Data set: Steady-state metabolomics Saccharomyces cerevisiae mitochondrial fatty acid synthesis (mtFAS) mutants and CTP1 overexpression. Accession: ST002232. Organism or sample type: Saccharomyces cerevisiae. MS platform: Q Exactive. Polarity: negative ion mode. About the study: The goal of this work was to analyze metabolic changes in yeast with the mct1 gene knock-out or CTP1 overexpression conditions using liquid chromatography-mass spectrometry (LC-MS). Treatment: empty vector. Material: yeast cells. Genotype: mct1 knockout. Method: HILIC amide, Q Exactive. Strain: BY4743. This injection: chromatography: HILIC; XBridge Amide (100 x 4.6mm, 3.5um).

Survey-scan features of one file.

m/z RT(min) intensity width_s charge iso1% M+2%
116.929 1.09 1.8e7 11 - - -
96.960 1.09 5.1e7 2 - - -
259.839 1.09 4.0e7 1 - - -
134.895 1.09 3.1e7 2 - - -
179.883 1.09 1.5e7 1 - - -
83.025 1.10 1.2e7 2 - - -
106.041 1.13 4.2e8 2 - - -
130.041 1.13 5.7e7 3 - - -
91.030 1.13 3.7e7 43 1 5 -
83.025 1.13 3.6e7 1 1 4 -
105.046 1.13 2.3e7 3 1 6 -
163.063 1.13 1.7e7 3 - - -
90.010 1.13 1.6e7 3 1 6 -
136.052 1.13 1.4e7 3 1 7 -
132.057 1.13 4.7e7 44 1 9 -
171.068 1.13 3.5e7 3 1 11 -
109.041 1.13 3.5e7 3 1 4 -
159.068 1.13 2.9e7 3 - - -
144.057 1.13 2.2e7 3 1 8 -
148.052 1.13 2.1e7 3 - - -
146.073 1.13 1.4e7 24 - - -
150.067 1.13 1.4e7 3 - - -
156.057 1.13 1.4e7 3 - - -
183.068 1.13 1.3e7 3 - - -
134.895 1.13 3.0e7 1 - - -
83.025 1.15 2.4e7 1 - - -
106.041 1.20 4.1e8 7 - - -
83.025 1.20 3.3e7 5 - - -
121.052 1.20 2.9e7 9 - - -
134.036 1.20 2.1e7 41 - - -
90.010 1.20 1.9e7 3 1 4 -
116.026 1.20 1.6e7 35 - - -
89.015 1.20 1.2e7 33 - - -
134.895 1.22 1.9e7 1 - - -
184.063 1.29 1.1e7 41 - - -
186.079 1.30 1.9e7 42 - - -
198.079 1.30 1.7e7 42 1 11 5
225.089 1.30 1.3e7 42 - - -
213.089 1.30 1.2e7 42 - - -
200.094 1.30 1.2e7 10 - - -
173.083 1.30 1.1e7 44 - - -
210.079 1.30 1.1e7 45 - - -
145.052 1.34 4.3e7 41 - - -
120.057 1.34 4.1e7 41 1 8 -
118.041 1.34 3.3e7 12 - - -
133.052 1.34 2.0e7 41 - - -
105.046 1.34 1.6e7 40 - - -
83.025 1.36 4.1e7 5 - - -
121.052 1.36 3.2e7 32 - - -
107.045 1.36 2.4e7 34 1 4 -
92.026 1.36 1.5e7 34 - - -
122.036 1.36 1.4e7 41 - - -
118.041 1.38 2.8e7 28 - - -
144.965 1.41 9.2e7 4 - - -
124.052 1.42 1.6e7 39 - - -
473.282 1.45 1.4e8 5 1 30 5
275.094 1.45 1.3e7 6 - - -
293.179 1.46 1.3e7 5 - - -
175.063 1.46 1.2e7 41 1 10 -
157.052 1.47 3.4e7 41 - - -
172.063 1.47 2.0e7 42 - - -
147.068 1.47 1.8e7 41 - - -
265.148 1.48 1.3e8 4 1 13 5
339.200 1.49 3.4e7 5 1 21 4
347.100 1.50 1.3e8 5 1 17 2
325.184 1.50 7.5e7 4 1 22 4
311.169 1.50 5.7e7 5 1 20 5
297.153 1.52 1.5e7 5 - - -
250.145 1.61 2.6e7 1 - - -
90.010 1.68 2.0e7 4 1 4 -
83.025 1.71 4.3e7 11 - - -
146.036 1.71 1.4e7 41 - - -
695.312 1.73 3.5e7 3 1 39 8
431.139 1.73 2.3e7 5 - - -
681.296 1.73 1.2e7 3 1 45 13
678.297 1.74 2.0e7 3 1 30 -
239.060 1.75 3.8e7 2 - - -
347.099 1.75 3.3e7 2 1 16 -
134.895 1.75 1.4e7 1 - - -
291.196 1.76 7.2e7 4 1 21 -
443.247 1.76 1.9e7 4 1 32 -
655.422 1.78 4.5e7 4 1 45 12
205.160 1.80 4.0e8 4 1 15 1
233.155 1.80 5.7e7 4 1 17 -
91.022 1.80 4.9e7 4 - - -
247.170 1.80 4.2e7 3 1 19 -
165.041 1.80 3.7e7 3 1 4 9
134.895 1.80 2.6e7 2 - - -
221.155 1.80 1.8e7 3 1 11 -
149.010 1.80 1.6e7 2 - - -
82.954 1.80 1.1e7 2 - - -
83.025 1.81 3.8e7 2 - - -
281.248 1.82 4.8e8 3 1 19 2
283.264 1.82 1.4e8 3 1 21 -
373.045 1.82 6.6e7 10 1 31 -
297.047 1.82 2.9e7 5 - - -
279.233 1.82 1.4e7 2 1 23 -
301.166 1.82 1.3e7 4 1 15 -
433.155 1.83 2.2e7 6 - - -
351.184 1.83 2.1e7 4 1 18 -
447.064 1.83 2.0e7 8 - - -
313.078 1.83 2.0e7 4 - - -
82.954 1.84 2.2e7 1 - - -
116.929 1.84 2.0e7 2 - - -
253.217 1.86 2.3e9 3 1 18 1
255.233 1.86 7.6e8 4 1 17 1
223.028 1.86 2.0e8 3 1 3 10
239.060 1.86 8.3e7 3 1 2 11
669.437 1.86 3.5e7 4 1 43 -
299.026 1.86 3.3e7 8 - - -
224.028 1.86 3.0e7 3 1 6 -
374.245 1.86 1.9e7 3 1 24 -
240.058 1.86 1.1e7 3 - - -
83.025 1.88 2.9e7 2 - - -
310.098 1.88 1.2e8 4 1 19 2
667.422 1.88 9.5e7 4 1 46 -
449.173 1.88 3.7e7 1 1 33 30
433.012 1.88 1.2e7 6 - - -
227.202 1.89 1.4e8 4 1 14 1
413.197 1.89 6.7e7 6 1 28 -
313.238 1.89 4.4e7 4 1 23 -
641.406 1.89 1.4e7 3 1 40 10
297.243 1.90 1.0e8 4 1 17 -
277.181 1.90 7.3e7 4 1 19 -
459.202 1.90 7.0e7 6 - - -
456.203 1.90 5.3e7 5 1 28 4
225.186 1.90 3.7e7 4 1 15 -
271.228 1.90 2.4e7 4 1 17 -
447.134 1.90 3.5e7 4 1 23 -
375.041 1.90 1.2e7 9 - - -
460.206 1.91 2.2e7 6 1 20 -
429.191 1.93 1.5e7 5 1 24 -
473.218 1.93 3.1e8 5 1 29 5
449.150 1.93 6.3e7 4 - - -
613.374 1.93 2.9e7 2 1 39 10
82.954 1.93 1.7e7 5 - - -
234.001 1.93 1.5e7 1 - - -
110.958 1.93 1.4e7 3 - - -
225.062 1.93 1.4e7 3 - - -
124.992 1.93 1.1e7 3 - - -
199.170 1.94 2.5e8 3 1 13 -
445.200 1.94 3.7e7 3 1 17 -
243.196 1.94 1.8e7 3 1 16 -
385.178 1.94 1.5e7 3 1 19 -
428.184 1.94 3.8e7 3 - - -
236.105 1.94 2.6e7 3 1 14 -
431.184 1.94 1.8e7 3 - - -
221.155 1.94 1.5e7 3 1 16 -
421.155 1.94 1.3e7 2 1 23 32
269.212 1.94 8.2e7 4 1 17 -
293.176 1.94 5.9e7 3 1 20 2
450.153 1.94 1.2e7 4 - - -
571.335 1.94 1.2e7 3 1 38 -
165.041 1.96 3.2e7 4 - - -
83.025 1.97 4.2e7 2 - - -
282.103 1.98 4.1e7 3 1 21 -
225.008 1.98 2.4e7 6 - - -
299.259 1.98 1.1e8 3 1 20 2
144.046 1.98 5.4e7 4 1 9 -
395.244 1.98 1.8e7 3 1 25 -
441.337 1.98 1.1e7 3 1 32 -
585.343 2.01 1.4e7 3 1 31 -
171.139 2.01 3.1e8 3 1 11 1
274.075 2.02 5.4e7 3 1 12 5
299.026 2.02 4.8e7 2 - - -
287.223 2.02 2.3e7 2 1 22 -
184.044 2.02 2.3e7 3 - - -
271.228 2.02 2.9e8 3 1 17 2
354.088 2.02 8.1e7 2 1 23 3
169.124 2.02 2.7e7 2 1 12 7
157.124 2.02 2.7e7 2 1 9 -
230.086 2.02 2.6e7 3 1 13 -
107.037 2.04 5.0e7 3 1 5 -
83.025 2.04 4.3e7 5 1 4 -
106.041 2.04 3.9e8 8 1 5 1
131.037 2.04 3.9e7 3 - - -
90.010 2.05 2.0e7 2 - - -
146.036 2.05 1.3e7 8 1 9 -
427.321 2.06 2.6e7 3 1 32 -
143.108 2.07 1.6e8 3 1 9 -
211.073 2.07 1.8e7 3 1 14 -
149.061 2.08 5.0e7 4 1 9 -
315.254 2.09 1.5e7 3 1 19 -
457.332 2.09 1.3e7 2 1 38 -
174.056 2.09 1.6e7 3 - - -
807.503 2.09 1.4e7 2 1 43 12
725.425 2.11 2.4e7 4 1 38 10
109.041 2.12 2.3e7 22 - - -
225.008 2.13 1.8e7 4 - - -
478.294 2.14 6.3e7 12 - - -
506.325 2.14 1.5e7 3 1 29 5
522.284 2.16 1.2e7 5 1 26 -
580.362 2.18 2.3e7 4 1 31 7
479.297 2.18 1.6e7 12 - - -
563.347 2.20 2.0e7 4 1 29 -
494.252 2.20 1.5e7 6 1 29 -
566.346 2.21 1.3e7 4 - - -
163.061 2.23 4.7e7 12 - - -
552.331 2.26 1.1e8 6 1 30 5
535.315 2.26 8.6e7 6 1 28 -
450.263 2.26 8.3e7 7 1 26 -
538.315 2.26 5.2e7 6 1 27 -
571.289 2.30 1.4e7 8 - - -
90.010 2.31 1.3e7 4 - - -
297.134 2.32 2.1e8 11 1 17 2
109.041 2.35 2.3e7 14 - - -
121.052 2.43 2.5e7 4 - - -
106.041 2.43 4.0e8 4 - - -
106.041 2.45 4.7e8 1 - - -
83.025 2.45 4.9e7 2 - - -
122.036 2.45 1.2e7 2 - - -
89.015 2.45 1.1e7 28 - - -
90.010 2.47 2.8e7 2 1 5 -
133.052 2.49 1.8e7 17 1 8 -
83.025 2.50 5.9e7 3 - - -
106.041 2.51 7.1e8 6 - - -
146.036 2.51 1.9e7 8 - - -
83.025 2.54 6.8e7 8 - - -
186.079 2.61 2.1e7 9 1 12 -
198.079 2.61 1.7e7 9 1 11 -
225.089 2.61 1.6e7 8 1 12 -
252.100 2.61 1.3e7 2 1 12 10
237.089 2.62 1.2e7 3 - - -
211.073 2.64 3.1e7 10 1 10 4
147.067 2.64 2.5e7 3 - - -
116.929 2.65 1.6e7 19 - - -
106.041 2.66 9.8e8 2 - - -
107.037 2.66 1.6e8 8 1 4 -
118.041 2.66 4.9e7 16 1 6 -
90.010 2.66 3.7e7 1 - - -
354.088 2.67 1.7e7 1 1 20 -
121.052 2.68 4.4e7 19 - - -
106.041 2.69 9.4e8 3 1 5 -
131.037 2.69 8.3e7 4 1 6 -
145.052 2.69 5.8e7 5 1 8 -
157.052 2.69 4.2e7 5 1 10 2
213.089 2.69 2.1e7 4 1 10 -
122.036 2.69 1.7e7 15 - - -
116.026 2.69 1.6e7 26 - - -
92.026 2.69 1.6e7 21 1 6 -
184.063 2.69 1.3e7 20 1 11 -
158.047 2.69 1.2e7 11 1 8 -
196.063 2.69 1.2e7 14 - - -
182.047 2.69 1.1e7 4 1 9 -
172.063 2.69 4.1e7 4 1 9 -
149.061 2.69 1.8e7 3 1 8 -
155.037 2.69 1.3e7 4 - - -
118.041 2.72 3.9e7 12 - - -
87.009 2.74 2.0e7 3 - - -
241.073 2.74 1.6e7 2 1 11 -
297.134 2.75 4.2e8 4 1 17 2
163.061 2.75 1.2e8 3 1 7 -
273.089 2.75 2.7e7 3 - - -
333.111 2.75 1.6e7 2 1 15 31
340.140 2.76 1.2e7 2 1 16 -
134.047 2.88 1.7e7 6 - - -
134.895 2.90 1.3e7 2 - - -
134.047 2.92 1.9e7 3 - - -
122.036 2.94 1.2e7 5 - - -
122.036 3.00 1.1e7 4 - - -
106.041 3.01 3.8e8 2 - - -
90.010 3.01 1.6e7 6 - - -
83.025 3.03 6.1e7 1 1 4 -
133.052 3.03 1.7e7 18 - - -
83.025 3.05 4.3e7 2 - - -
134.047 3.07 1.7e7 3 - - -
83.025 3.10 4.2e7 5 - - -
90.010 3.10 1.6e7 6 - - -
106.041 3.14 3.8e8 3 - - -
133.052 3.14 1.6e7 8 - - -
134.048 3.23 1.1e8 8 1 6 -
296.082 3.23 3.0e7 8 - - -
134.895 3.24 1.2e7 2 - - -
124.052 3.29 1.5e7 79 - - -
133.052 3.29 1.2e7 4 - - -
134.895 3.31 1.5e7 1 - - -
91.030 3.35 2.8e7 40 1 6 -
133.052 3.35 1.3e7 4 - - -
478.294 3.36 1.5e7 11 1 27 -
109.041 3.38 2.6e7 67 - - -
105.046 3.38 1.5e7 69 1 8 -
83.025 3.39 4.1e7 6 - - -
133.052 3.39 1.2e7 2 - - -
133.052 3.41 1.2e7 2 - - -
91.030 3.42 2.6e7 30 - - -
133.052 3.44 1.2e7 3 - - -
133.052 3.49 1.2e7 3 - - -
83.025 3.52 4.9e7 3 1 4 -
133.052 3.53 1.4e7 2 - - -
133.052 3.55 1.1e7 3 - - -
134.895 3.57 2.0e7 1 - - -
134.895 3.59 1.6e7 1 - - -
133.052 3.60 1.1e7 2 - - -
134.895 3.62 1.4e7 2 - - -
106.041 3.64 4.0e8 6 - - -
133.052 3.64 1.5e7 5 - - -
134.895 3.68 1.6e7 1 - - -
133.052 3.70 1.2e7 1 - - -
83.025 3.74 6.3e7 3 - - -
133.052 3.74 1.4e7 3 - - -
134.895 3.75 3.5e7 1 - - -
106.041 3.77 4.9e8 4 1 5 1
107.037 3.77 6.2e7 3 1 5 -
83.025 3.83 5.6e7 1 - - -
134.895 3.84 2.9e7 1 - - -
134.895 3.86 1.7e7 1 - - -
83.025 3.88 4.1e7 2 - - -
109.041 3.88 2.0e7 26 - - -
90.010 3.90 1.5e7 3 - - -
134.895 3.92 1.9e7 2 - - -
106.041 3.95 4.8e8 3 - - -
134.895 3.96 2.6e7 1 - - -
83.025 3.97 7.4e7 7 - - -
134.895 3.99 3.3e7 1 - - -
136.892 3.99 1.1e7 1 - - -
106.041 4.05 5.5e8 3 - - -
134.895 4.11 3.8e7 2 - - -
192.034 4.11 1.4e7 2 - - -
136.892 4.11 1.3e7 2 - - -
106.041 4.13 3.9e8 2 - - -
90.010 4.15 1.7e7 3 1 4 -
83.025 4.15 4.7e7 3 - - -
134.895 4.17 2.2e7 2 - - -
83.025 4.20 5.2e7 3 - - -
134.895 4.22 3.0e7 2 - - -
83.025 4.26 5.3e7 4 1 4 -
90.010 4.26 1.6e7 4 - - -
122.036 4.26 1.3e7 4 - - -
134.895 4.26 4.9e7 1 - - -
136.892 4.26 1.4e7 1 - - -
106.041 4.29 4.0e8 2 - - -
134.895 4.34 4.3e7 1 - - -
192.034 4.34 2.5e7 1 1 8 -
136.892 4.34 1.3e7 1 - - -
106.041 4.35 4.5e8 2 - - -
83.025 4.35 5.0e7 3 - - -
121.052 4.35 3.5e7 5 - - -
134.895 4.39 4.4e7 2 - - -
136.892 4.39 1.4e7 2 - - -
192.034 4.40 2.2e7 2 1 7 -
106.041 4.41 3.5e8 2 - - -
556.317 4.42 1.6e7 11 1 29 33
83.025 4.44 5.2e7 2 - - -
192.034 4.47 1.2e7 4 - - -
134.895 4.47 3.2e7 2 - - -
83.025 4.51 4.8e7 2 - - -
106.041 4.54 5.0e8 4 - - -
131.037 4.54 4.9e7 8 - - -
130.041 4.54 4.8e7 9 1 7 -
132.057 4.54 4.3e7 9 1 8 -
83.025 4.54 4.3e7 1 - - -
171.068 4.54 3.2e7 12 - - -
159.068 4.54 2.6e7 12 1 9 -
133.052 4.54 2.5e7 12 - - -
92.026 4.54 1.7e7 9 - - -
147.068 4.54 1.7e7 12 - - -
144.057 4.54 1.7e7 9 1 10 21
116.026 4.54 1.3e7 12 1 8 -
175.063 4.54 1.1e7 45 1 10 -
89.015 4.54 1.1e7 7 - - -
213.089 4.55 1.4e7 26 - - -
225.089 4.55 1.3e7 26 1 14 -
134.895 4.56 4.0e7 2 - - -
251.078 4.56 1.6e7 1 1 13 -
136.892 4.56 1.3e7 2 - - -
83.025 4.57 4.9e7 4 - - -
109.041 4.61 1.5e7 1 - - -
83.025 4.69 4.9e7 4 - - -
192.034 4.71 8.5e7 2 - - -
134.895 4.72 6.2e7 2 - - -
136.892 4.72 1.8e7 2 - - -
344.112 4.72 1.1e7 1 1 16 30
528.286 4.74 4.0e7 8 1 27 33
83.025 4.75 3.9e7 1 - - -
106.041 4.78 5.2e8 2 - - -
107.037 4.78 7.2e7 4 1 5 25
83.025 4.78 5.2e7 3 1 4 -
146.036 4.78 1.6e7 4 1 9 -
90.010 4.79 1.8e7 4 1 5 -
192.034 4.79 8.7e7 2 1 6 4
134.895 4.79 5.4e7 1 - - -
114.056 4.79 3.0e7 7 - - -
136.892 4.79 1.6e7 1 - - -
478.294 4.83 2.3e7 5 1 28 -
109.041 4.85 2.0e7 17 - - -
134.895 4.88 2.5e7 1 - - -
83.025 4.89 2.4e7 2 - - -
90.010 4.91 1.5e7 2 - - -
134.895 4.92 2.0e7 1 - - -
552.331 4.93 1.6e7 2 - - -
106.041 4.97 4.1e8 3 - - -
131.037 4.97 5.2e7 3 1 7 -
90.010 4.97 1.9e7 3 - - -
146.036 4.97 1.8e7 3 - - -
134.895 4.97 3.7e7 1 - - -
136.892 4.97 1.3e7 2 - - -
134.895 4.99 1.4e7 1 - - -
552.331 5.00 1.6e7 4 1 28 6
535.315 5.00 1.6e7 7 1 30 -
83.025 5.02 5.1e7 2 - - -
